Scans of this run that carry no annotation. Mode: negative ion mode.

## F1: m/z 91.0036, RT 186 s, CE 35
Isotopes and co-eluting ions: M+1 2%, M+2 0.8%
mz_values = np.array([50.505, 54.188, 59.285, 61.330, 62.077, 67.399, 72.992, 78.235, 86.871])
intensity_values = np.array([78, 85, 89, 88, 88, 91, 100, 95, 97])

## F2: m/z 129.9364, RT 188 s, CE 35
mz_values = np.array([61.988, 73.065, 88.040, 125.967])
intensity_values = np.array([96, 19, 100, 18])

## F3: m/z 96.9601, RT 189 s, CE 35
mz_values = np.array([78.958, 79.957, 96.959])
intensity_values = np.array([63, 35, 100])

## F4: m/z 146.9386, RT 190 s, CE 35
mz_values = np.array([61.988, 100.932, 102.931, 102.948])
intensity_values = np.array([100, 15, 35, 21])

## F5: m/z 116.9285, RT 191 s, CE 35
mz_values = np.array([73.029, 99.925, 100.925, 116.928])
intensity_values = np.array([2, 95, 1, 100])

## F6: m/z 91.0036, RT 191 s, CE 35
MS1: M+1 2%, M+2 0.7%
mz_values = np.array([52.431, 66.174, 72.992])
intensity_values = np.array([70, 100, 92])

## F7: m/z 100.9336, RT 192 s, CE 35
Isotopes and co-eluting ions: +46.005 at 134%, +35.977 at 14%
mz_values = np.array([51.208, 51.732, 53.892, 67.186, 74.245, 81.881, 90.393])
intensity_values = np.array([78, 76, 85, 83, 92, 100, 93])

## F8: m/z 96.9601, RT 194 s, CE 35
mz_values = np.array([78.958, 79.957, 96.959])
intensity_values = np.array([62, 36, 100])

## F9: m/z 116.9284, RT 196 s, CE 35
mz_values = np.array([73.029, 99.925, 100.925, 116.928])
intensity_values = np.array([3, 98, 1, 100])

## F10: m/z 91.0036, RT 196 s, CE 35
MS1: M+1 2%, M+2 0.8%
mz_values = np.array([53.978, 60.971, 69.585, 73.228, 85.559])
intensity_values = np.array([96, 89, 91, 77, 100])

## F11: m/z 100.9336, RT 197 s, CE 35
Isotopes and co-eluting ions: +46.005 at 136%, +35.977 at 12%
mz_values = np.array([67.023, 78.942, 80.152, 90.546])
intensity_values = np.array([73, 100, 100, 78])

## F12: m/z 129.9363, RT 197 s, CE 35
mz_values = np.array([61.988, 88.040, 116.992, 116.996, 119.847, 124.870])
intensity_values = np.array([100, 51, 17, 16, 15, 14])

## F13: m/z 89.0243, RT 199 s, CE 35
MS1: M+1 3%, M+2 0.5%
mz_values = np.array([87.008, 89.024])
intensity_values = np.array([1, 100])

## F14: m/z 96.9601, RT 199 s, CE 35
mz_values = np.array([78.958, 79.957, 96.959])
intensity_values = np.array([64, 39, 100])

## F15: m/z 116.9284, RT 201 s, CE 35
mz_values = np.array([73.029, 99.925, 100.925, 116.928])
intensity_values = np.array([3, 96, 1, 100])

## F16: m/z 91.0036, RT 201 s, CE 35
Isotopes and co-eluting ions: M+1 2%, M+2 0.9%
mz_values = np.array([53.986, 85.049, 85.508])
intensity_values = np.array([100, 83, 90])

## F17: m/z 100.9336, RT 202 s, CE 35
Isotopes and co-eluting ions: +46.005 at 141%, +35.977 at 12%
mz_values = np.array([57.215, 58.223, 63.338, 63.760, 66.294, 86.413, 93.807])
intensity_values = np.array([82, 93, 91, 91, 80, 89, 100])

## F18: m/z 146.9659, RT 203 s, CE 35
mz_values = np.array([56.034, 61.988, 89.024, 100.925, 102.931, 102.948, 138.954])
intensity_values = np.array([6, 100, 14, 9, 13, 7, 7])

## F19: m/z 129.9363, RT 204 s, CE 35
mz_values = np.array([61.988, 75.099, 88.040, 91.945, 100.127])
intensity_values = np.array([100, 18, 85, 20, 20])

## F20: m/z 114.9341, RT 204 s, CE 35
mz_values = np.array([51.257, 70.393, 75.396, 87.573, 97.931, 102.726, 111.668, 114.933])
intensity_values = np.array([8, 8, 7, 8, 91, 7, 8, 100])

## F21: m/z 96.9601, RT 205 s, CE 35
mz_values = np.array([78.958, 79.957, 96.959])
intensity_values = np.array([60, 36, 100])

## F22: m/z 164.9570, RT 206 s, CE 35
mz_values = np.array([78.958, 78.981, 79.957, 92.881, 96.959, 96.969, 101.141, 108.937, 120.084, 120.907, 136.931, 148.811, 148.820])
intensity_values = np.array([37, 1, 2, 1, 100, 41, 1, 3, 1, 3, 3, 2, 1])

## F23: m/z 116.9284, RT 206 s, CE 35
mz_values = np.array([73.029, 99.925, 116.928])
intensity_values = np.array([2, 98, 100])

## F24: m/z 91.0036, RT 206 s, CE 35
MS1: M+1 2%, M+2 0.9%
mz_values = np.array([50.277, 56.023, 70.094, 82.392])
intensity_values = np.array([89, 100, 97, 100])

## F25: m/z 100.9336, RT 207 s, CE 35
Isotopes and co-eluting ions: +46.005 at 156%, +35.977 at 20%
mz_values = np.array([91.916, 100.933])
intensity_values = np.array([95, 100])

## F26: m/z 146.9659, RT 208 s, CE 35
mz_values = np.array([61.988, 89.024, 100.933, 101.004, 102.931, 102.948, 122.987, 146.965])
intensity_values = np.array([100, 17, 9, 8, 18, 10, 7, 8])

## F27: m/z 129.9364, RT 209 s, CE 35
mz_values = np.array([54.916, 61.988, 62.998, 68.880, 88.040])
intensity_values = np.array([15, 100, 17, 15, 58])

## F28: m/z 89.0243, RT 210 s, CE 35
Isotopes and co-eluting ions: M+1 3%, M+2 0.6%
mz_values = np.array([87.008, 89.024])
intensity_values = np.array([1, 100])

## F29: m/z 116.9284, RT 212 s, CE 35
mz_values = np.array([73.029, 99.925, 100.925, 116.928])
intensity_values = np.array([2, 100, 1, 98])

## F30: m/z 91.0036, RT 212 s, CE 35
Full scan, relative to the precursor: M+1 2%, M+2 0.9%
mz_values = np.array([60.881, 64.547, 66.477, 67.806, 83.428, 86.624])
intensity_values = np.array([81, 85, 98, 77, 88, 100])

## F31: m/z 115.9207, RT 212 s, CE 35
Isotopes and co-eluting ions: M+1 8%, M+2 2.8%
mz_values = np.array([70.100, 98.024, 99.925, 115.920])
intensity_values = np.array([4, 5, 100, 89])

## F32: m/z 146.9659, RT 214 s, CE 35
mz_values = np.array([61.988, 89.024, 92.005, 94.004, 102.931, 102.948])
intensity_values = np.array([100, 7, 5, 5, 16, 11])

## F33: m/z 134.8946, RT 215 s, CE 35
mz_values = np.array([75.008, 89.024, 92.025, 99.925, 134.894])
intensity_values = np.array([10, 42, 77, 28, 100])

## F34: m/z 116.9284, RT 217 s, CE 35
mz_values = np.array([73.029, 99.925, 100.925, 116.928])
intensity_values = np.array([2, 100, 1, 100])

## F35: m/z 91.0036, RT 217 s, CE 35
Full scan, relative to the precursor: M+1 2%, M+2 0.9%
mz_values = np.array([56.417, 59.923, 61.565, 62.163, 69.050, 79.595, 82.637])
intensity_values = np.array([83, 95, 98, 89, 87, 100, 95])

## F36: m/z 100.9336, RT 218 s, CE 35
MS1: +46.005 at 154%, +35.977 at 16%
mz_values = np.array([50.332, 50.615, 56.286, 87.749, 91.071])
intensity_values = np.array([83, 94, 100, 94, 97])

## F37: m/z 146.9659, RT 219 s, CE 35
mz_values = np.array([61.988, 68.974, 89.024, 100.925, 102.931, 102.937, 102.948, 108.938])
intensity_values = np.array([100, 6, 12, 7, 21, 7, 14, 6])

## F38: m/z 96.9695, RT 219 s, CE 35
mz_values = np.array([78.958, 79.957])
intensity_values = np.array([100, 62])

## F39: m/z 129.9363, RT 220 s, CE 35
mz_values = np.array([61.988, 64.903, 88.040, 118.965, 119.162])
intensity_values = np.array([100, 20, 70, 20, 21])

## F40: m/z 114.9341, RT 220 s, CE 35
mz_values = np.array([51.039, 52.280, 71.479, 83.660, 89.459, 92.446, 97.931, 114.933])
intensity_values = np.array([7, 7, 7, 8, 7, 7, 100, 89])

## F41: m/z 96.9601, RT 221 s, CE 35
mz_values = np.array([78.958, 79.957, 96.959])
intensity_values = np.array([60, 34, 100])

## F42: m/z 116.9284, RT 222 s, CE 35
mz_values = np.array([73.029, 99.925, 116.928])
intensity_values = np.array([3, 95, 100])

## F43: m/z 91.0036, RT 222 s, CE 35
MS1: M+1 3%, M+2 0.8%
mz_values = np.array([50.522, 62.284, 64.925])
intensity_values = np.array([100, 93, 93])

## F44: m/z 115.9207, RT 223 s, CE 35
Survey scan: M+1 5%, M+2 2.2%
mz_values = np.array([61.933, 98.024, 99.925, 115.920])
intensity_values = np.array([4, 5, 97, 100])

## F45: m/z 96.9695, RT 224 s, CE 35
mz_values = np.array([78.958, 79.957])
intensity_values = np.array([100, 63])

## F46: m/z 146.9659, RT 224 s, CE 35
mz_values = np.array([61.988, 78.972, 89.024, 102.931, 102.948, 106.849])
intensity_values = np.array([100, 9, 14, 25, 9, 8])

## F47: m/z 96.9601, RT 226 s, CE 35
mz_values = np.array([78.958, 79.957, 96.959])
intensity_values = np.array([65, 36, 100])

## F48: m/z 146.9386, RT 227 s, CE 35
mz_values = np.array([61.988, 68.901, 89.024, 101.004, 102.931, 102.948, 105.878, 141.813])
intensity_values = np.array([100, 7, 11, 7, 29, 9, 8, 8])

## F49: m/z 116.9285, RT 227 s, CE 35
mz_values = np.array([73.029, 99.925, 100.925, 116.928])
intensity_values = np.array([2, 93, 1, 100])

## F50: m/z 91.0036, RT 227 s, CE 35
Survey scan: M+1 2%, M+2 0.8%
mz_values = np.array([55.405, 63.274, 81.093, 82.055, 83.142])
intensity_values = np.array([91, 100, 94, 93, 90])

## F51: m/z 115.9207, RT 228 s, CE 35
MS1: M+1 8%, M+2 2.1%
mz_values = np.array([63.937, 83.930, 99.925, 115.920])
intensity_values = np.array([3, 4, 97, 100])

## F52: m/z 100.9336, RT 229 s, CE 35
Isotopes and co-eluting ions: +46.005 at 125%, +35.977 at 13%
mz_values = np.array([50.629, 50.991, 58.587, 62.372, 72.488, 73.186, 83.507, 85.411])
intensity_values = np.array([94, 87, 87, 87, 100, 76, 82, 88])

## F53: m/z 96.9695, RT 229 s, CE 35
mz_values = np.array([78.958, 79.957])
intensity_values = np.array([100, 58])

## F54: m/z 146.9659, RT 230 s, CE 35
mz_values = np.array([61.988, 89.024, 98.077, 100.925, 102.931, 102.948])
intensity_values = np.array([100, 16, 9, 12, 18, 12])

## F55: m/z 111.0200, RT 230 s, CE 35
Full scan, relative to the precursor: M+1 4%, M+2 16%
mz_values = np.array([56.874, 58.570, 78.958, 92.290, 95.560, 103.449, 111.019])
intensity_values = np.array([11, 12, 51, 10, 10, 12, 100])

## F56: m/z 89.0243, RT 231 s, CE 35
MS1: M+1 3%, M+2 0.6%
mz_values = np.array([87.008, 89.024])
intensity_values = np.array([2, 100])

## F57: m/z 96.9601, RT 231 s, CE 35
mz_values = np.array([78.958, 79.957, 96.959])
intensity_values = np.array([64, 35, 100])

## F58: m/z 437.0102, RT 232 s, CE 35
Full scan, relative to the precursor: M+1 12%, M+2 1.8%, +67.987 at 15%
mz_values = np.array([78.958, 96.969, 135.030, 138.979, 186.865, 192.989, 211.000, 223.268, 236.908, 242.909, 254.989, 267.072, 300.896, 338.987, 347.037, 351.009, 369.020, 413.147, 415.686, 437.007])
intensity_values = np.array([35, 6, 15, 3, 2, 5, 9, 1, 1, 1, 1, 5, 2, 1, 2, 1, 100, 1, 1, 5])

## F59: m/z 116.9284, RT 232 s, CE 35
mz_values = np.array([73.029, 99.925, 100.925, 116.928])
intensity_values = np.array([1, 92, 1, 100])

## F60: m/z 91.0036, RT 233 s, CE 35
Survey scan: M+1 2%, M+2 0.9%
mz_values = np.array([51.512, 69.876, 70.395, 72.911, 79.657, 82.786, 84.949])
intensity_values = np.array([85, 82, 87, 92, 84, 100, 92])

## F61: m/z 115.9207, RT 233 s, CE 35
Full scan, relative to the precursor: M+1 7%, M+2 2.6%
mz_values = np.array([62.988, 72.045, 98.024, 99.925, 115.920])
intensity_values = np.array([3, 3, 5, 100, 91])

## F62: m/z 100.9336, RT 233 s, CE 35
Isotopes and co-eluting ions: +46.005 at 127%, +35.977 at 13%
mz_values = np.array([59.573, 68.329, 89.567, 94.319])
intensity_values = np.array([97, 92, 100, 92])

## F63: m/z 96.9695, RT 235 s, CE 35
mz_values = np.array([78.958, 79.957])
intensity_values = np.array([100, 60])

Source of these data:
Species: Homo sapiens
Acquired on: Thermo Fusion Tribrid Orbitrap
Preparation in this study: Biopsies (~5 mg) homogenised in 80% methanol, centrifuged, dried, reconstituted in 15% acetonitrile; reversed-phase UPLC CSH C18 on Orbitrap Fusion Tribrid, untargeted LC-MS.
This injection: clinical group: non-IBD control; material: colon biopsy; treatment: none (non-IBD control); chromatography: Reversed phase; ACQUITY UPLC CSH C18 (100 x 1 mm, 1.7 um); sample source: Biopsy
Dataset: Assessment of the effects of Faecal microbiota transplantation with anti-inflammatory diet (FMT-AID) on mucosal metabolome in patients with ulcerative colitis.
